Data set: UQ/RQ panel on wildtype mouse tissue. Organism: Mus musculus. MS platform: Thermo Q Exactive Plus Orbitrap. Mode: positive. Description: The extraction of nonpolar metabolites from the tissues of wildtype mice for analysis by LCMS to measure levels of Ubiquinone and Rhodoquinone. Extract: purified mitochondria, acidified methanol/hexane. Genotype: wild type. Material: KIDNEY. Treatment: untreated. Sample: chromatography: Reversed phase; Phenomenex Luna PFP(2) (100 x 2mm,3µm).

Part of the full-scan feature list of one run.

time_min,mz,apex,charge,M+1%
2.22,875.733,4.0e4,-,-
2.22,842.605,5.5e4,1,49
2.22,899.736,5.3e4,-,-
2.22,878.599,5.3e4,-,-
2.22,853.542,3.8e4,-,-
2.22,914.582,3.7e4,-,-
2.22,878.618,5.4e4,-,-
2.22,802.544,8.3e4,-,-
2.22,852.521,7.4e4,-,-
2.22,797.603,5.4e4,-,-
2.22,731.580,3.9e4,-,-
2.23,611.541,6.5e4,-,-
2.23,737.586,4.7e4,-,-
2.23,826.567,4.6e4,-,-
2.23,931.619,4.2e4,-,-
2.24,802.558,7.3e4,-,-
2.24,823.626,3.6e4,-,-
2.24,862.619,3.5e4,-,-
2.24,722.612,3.8e4,-,-
2.25,848.612,3.3e4,-,-
2.25,892.508,3.3e4,-,-
2.25,943.487,4.1e4,-,-
2.26,860.521,4.8e4,-,-
2.26,935.542,4.6e4,-,-
2.26,860.618,3.4e4,-,-
2.26,858.562,6.1e4,-,-
2.26,833.252,3.6e4,-,-
2.28,927.519,4.6e4,-,-
2.28,868.473,4.3e4,-,-
2.28,823.632,3.2e4,-,-
2.28,878.576,4.4e4,-,-
2.28,850.477,3.7e4,-,-
2.29,748.623,7.8e4,-,-
2.29,853.542,3.4e4,-,-
2.29,868.482,4.5e4,-,-
2.29,797.598,5.2e4,-,-
2.29,914.587,3.7e4,-,-
2.30,931.616,4.6e4,-,-
2.30,949.515,4.1e4,-,-
2.30,850.490,3.9e4,-,-
